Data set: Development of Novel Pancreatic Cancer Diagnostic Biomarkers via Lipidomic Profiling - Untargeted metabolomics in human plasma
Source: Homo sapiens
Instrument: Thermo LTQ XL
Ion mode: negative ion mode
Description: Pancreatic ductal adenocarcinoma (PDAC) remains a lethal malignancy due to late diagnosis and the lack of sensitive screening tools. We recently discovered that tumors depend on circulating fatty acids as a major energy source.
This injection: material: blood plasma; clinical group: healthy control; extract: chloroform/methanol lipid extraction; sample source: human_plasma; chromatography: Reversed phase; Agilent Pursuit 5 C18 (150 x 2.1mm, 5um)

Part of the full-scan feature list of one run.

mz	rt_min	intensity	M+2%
187.1	7.17	6.1e4	-
145.1	7.17	3.5e4	-
159.1	7.17	3.4e4	-
229.2	7.18	5.0e4	-
383.4	7.22	2.6e4	-
131.1	7.22	1.9e4	-
824.5	7.32	7.1e4	-
138.0	7.34	2.4e4	-
173.1	7.36	6.9e4	-
239.1	7.37	1.7e4	-
826.6	7.41	2.4e4	-
800.5	7.44	2.4e4	-
747.6	7.51	2.7e5	11
737.5	7.51	1.5e4	-
233.2	7.51	8.4e3	-
187.1	7.59	1.6e4	-
850.6	7.61	7.3e4	17
762.5	7.68	1.5e4	-
773.6	7.69	1.4e4	-
776.5	7.70	2.1e4	-
299.3	7.70	1.1e4	-
826.6	7.79	1.1e5	14
582.5	7.79	1.3e4	-
802.6	7.93	1.6e5	13
138.0	8.09	1.8e4	-
187.1	8.10	3.4e4	-
201.1	8.10	3.0e4	-
257.2	8.10	2.3e4	-
229.2	8.12	2.9e4	-
169.0	8.12	2.6e4	-
159.1	8.12	2.4e4	-
215.2	8.12	2.3e4	-
299.3	8.12	2.0e4	-
239.1	8.12	1.9e4	-
327.3	8.12	1.4e4	-
250.1	8.13	1.2e5	-
852.6	8.15	2.8e4	-
828.6	8.18	6.7e4	-
722.5	8.28	3.9e4	-
327.3	8.30	3.0e4	-
748.5	8.31	2.3e5	-
409.4	8.31	4.0e4	-
313.3	8.31	2.9e4	-
299.3	8.32	3.1e4	-
437.4	8.33	3.2e4	-
113.0	8.35	7.6e5	-
698.5	8.35	1.5e5	-
344.0	8.35	7.4e4	-
395.4	8.35	5.4e4	-
381.4	8.40	6.1e4	-
724.5	8.40	5.0e4	-
423.4	8.40	3.9e4	-
341.3	8.40	2.7e4	-
369.3	8.40	2.2e4	-
285.2	8.41	3.5e4	-
271.2	8.41	3.2e4	-
243.2	8.41	3.0e4	-
257.2	8.41	2.8e4	-
355.3	8.41	2.6e4	-
229.2	8.41	2.4e4	-
243.2	8.42	4.2e4	-
187.1	8.42	3.0e4	-
291.1	8.43	6.5e4	-
775.6	8.48	4.2e4	-
201.1	8.48	1.7e4	-
878.6	8.53	2.5e4	-
778.6	8.53	1.5e4	-
804.6	8.63	1.3e5	12
854.6	8.78	5.5e4	-
766.5	8.78	1.3e4	-
138.0	8.83	2.0e4	-
313.3	8.83	1.4e4	-
201.1	8.85	2.7e4	-
250.1	8.86	1.3e5	-
830.6	8.99	1.1e5	13
239.1	9.09	1.9e4	-
215.2	9.10	3.1e4	-
173.1	9.12	7.9e4	-
201.1	9.12	4.1e4	-
291.1	9.17	6.9e4	-
243.2	9.17	4.4e4	-
138.0	9.17	2.7e4	-
341.3	9.17	2.1e4	-
215.2	9.18	3.6e4	-
173.1	9.26	7.1e4	-
750.5	9.27	3.6e4	-
856.6	9.37	3.3e4	-
173.1	9.38	7.2e4	-
215.2	9.38	3.0e4	-
215.2	9.45	3.9e4	-
145.1	9.46	4.1e4	-
187.1	9.51	4.1e4	-
159.1	9.52	4.3e4	-
341.3	9.52	2.3e4	-
173.1	9.54	9.9e4	-
327.3	9.54	2.7e4	-
181.0	9.54	2.6e4	-
103.0	9.57	2.3e4	-
187.1	9.60	7.3e4	-
201.1	9.60	6.1e4	-
243.2	9.60	5.1e4	-
215.2	9.60	4.7e4	-
293.2	9.60	3.0e4	-
131.1	9.60	2.4e4	-
803.6	9.75	4.2e4	-
243.2	9.80	3.3e4	-
239.1	9.92	1.5e4	-
832.6	9.93	3.5e4	-
829.6	9.93	2.3e4	-
855.7	10.02	2.4e4	-
243.2	10.13	4.5e4	-
131.1	10.13	2.1e4	-
201.1	10.14	5.2e4	-
215.2	10.15	4.3e4	-
215.1	10.21	4.7e4	-
229.2	10.23	6.2e4	-
285.2	10.31	4.3e4	-
173.1	10.32	1.0e5	-
229.2	10.32	6.9e4	-
201.1	10.32	6.5e4	-
243.2	10.32	5.6e4	-
257.2	10.32	5.6e4	-
215.2	10.32	4.7e4	-
169.0	10.32	2.4e4	-
341.3	10.32	2.3e4	-
139.0	10.32	2.2e4	-
215.1	10.40	4.0e4	-
341.3	10.53	2.3e4	-
243.2	10.74	5.8e4	-
215.2	10.88	4.8e4	-
313.3	10.88	3.7e4	-
293.2	10.88	3.3e4	-
139.0	10.88	2.8e4	-
257.2	10.90	5.3e4	-
187.1	10.90	4.8e4	-
271.2	10.90	4.4e4	-
327.3	10.91	2.9e4	-
229.2	11.00	6.2e4	-
181.0	11.00	5.8e4	-
103.0	11.00	4.9e4	-
215.1	11.00	4.5e4	-
249.0	11.00	3.3e4	-
138.0	11.00	2.3e4	-
341.3	11.09	2.2e4	-
113.0	11.11	2.9e5	-
215.2	11.11	4.7e4	-
175.0	11.11	2.5e4	-
299.3	11.13	3.8e4	-
138.0	11.14	2.4e4	-
831.7	11.27	3.9e4	-
857.7	11.37	3.9e4	-
215.2	11.48	3.7e4	-
201.1	11.53	5.2e4	-
159.1	11.53	3.1e4	-
341.3	11.55	2.2e4	-
201.1	11.58	5.1e4	-
243.2	11.58	4.6e4	-
215.2	11.58	4.4e4	-
327.3	11.58	2.7e4	-
293.2	11.58	2.2e4	-
215.2	11.70	3.5e4	-
666.6	11.78	4.8e4	-
692.6	11.78	3.6e4	-
656.6	11.79	5.3e4	-
682.6	11.79	3.9e4	-
215.2	11.91	4.1e4	-
201.1	11.93	5.1e4	-
130.0	12.00	3.5e4	-
139.0	12.00	2.5e4	-
327.3	12.00	2.4e4	-
682.6	12.13	4.4e4	-
201.1	12.17	4.1e4	-
215.1	12.24	3.6e4	-
313.3	12.37	2.8e4	-
187.1	12.43	4.2e4	-
215.1	12.43	3.8e4	-
327.3	12.43	2.5e4	-
159.1	12.44	2.6e4	-
243.2	12.52	4.7e4	-
293.2	12.52	2.7e4	-
293.2	12.71	2.3e4	-
159.1	12.74	3.2e4	-
169.0	12.80	2.8e4	-
671.6	12.80	2.7e4	-
670.6	12.87	6.0e4	-
249.0	12.87	5.6e4	-
243.2	12.88	4.2e4	-
130.0	13.17	5.5e4	-
105.0	13.17	2.4e4	-
243.2	13.24	4.6e4	-
139.0	13.24	3.4e4	-
201.1	13.25	5.5e4	-
215.2	13.29	4.2e4	-
159.1	13.29	3.3e4	-
201.1	13.38	5.9e4	-
243.2	13.38	5.3e4	-
215.2	13.38	4.4e4	-
138.0	13.38	2.7e4	-
257.2	13.43	5.0e4	-
313.3	13.50	3.1e4	-
327.3	13.50	2.8e4	-
859.7	13.50	2.6e4	-
293.2	13.51	2.8e4	-
341.3	13.51	2.2e4	-
215.2	13.55	4.1e4	-
169.0	13.85	2.9e4	-
684.6	14.00	1.7e5	27
694.6	14.00	8.0e4	-
711.6	14.00	4.2e4	-
187.1	14.08	3.9e4	-
187.1	14.41	5.2e4	-
299.3	14.58	3.6e4	-
344.0	14.58	3.5e4	-
313.3	14.58	2.9e4	-
145.1	14.58	2.8e4	-
187.1	14.59	5.5e4	-
327.3	14.59	2.7e4	-
249.0	14.71	7.4e4	-
187.1	14.71	4.9e4	-
147.0	14.71	2.5e4	-
243.2	14.72	4.4e4	-
170.9	15.04	2.4e4	-
187.1	15.15	5.2e4	-
187.1	15.25	4.9e4	-
187.1	15.71	4.5e4	-
187.1	15.82	5.3e4	-
313.3	15.82	2.8e4	-
138.0	15.97	2.8e4	-
187.1	16.20	5.4e4	-
227.0	16.20	2.3e4	-
243.2	16.37	4.0e4	-
313.3	16.37	2.3e4	-
227.0	16.63	2.4e4	-
187.1	16.81	4.7e4	-
187.1	16.98	3.3e4	-
119.9	17.15	7.5e4	-
139.0	17.15	5.0e4	-
62.0	17.15	2.6e4	-
121.9	17.15	2.5e4	-
147.0	17.23	1.3e5	-
94.9	17.32	3.1e4	-
170.9	17.46	8.4e4	-
306.9	17.46	8.1e4	-
249.0	17.49	2.3e5	-
238.9	17.49	1.3e5	-
316.9	17.49	1.0e5	-
105.0	17.49	7.6e4	-
295.0	17.52	9.7e4	-
227.0	17.54	2.5e5	-
310.9	17.54	1.0e5	-
284.9	17.54	5.6e4	-
216.9	17.58	1.2e5	-
159.0	17.59	4.6e5	-
148.9	17.59	1.7e5	-
288.9	17.59	1.5e5	-
304.9	17.59	8.8e4	-
273.0	17.59	8.6e4	-
161.0	17.59	6.7e4	-
150.9	17.60	7.0e4	-
147.0	17.66	1.8e5	-
166.9	17.66	1.2e5	-
300.9	17.66	9.2e4	-
191.9	17.66	7.3e4	-
154.9	17.66	6.8e4	-
91.0	17.97	6.9e5	-
119.9	17.97	1.5e5	-
94.9	17.97	8.7e4	-
291.1	17.97	7.8e4	-
91.0	18.20	7.7e5	-
344.0	18.20	4.6e5	-
92.9	18.20	8.0e4	-
169.0	18.20	7.7e4	-
91.0	18.49	3.7e5	-
92.9	18.60	5.4e4	-
91.0	18.62	6.6e5	-
227.0	18.68	5.8e4	-
91.0	18.91	7.3e5	-
91.0	19.11	7.4e5	-
91.0	19.52	6.0e5	-
91.0	19.60	7.2e5	-
147.0	19.60	6.5e4	-
91.0	19.93	5.4e5	-
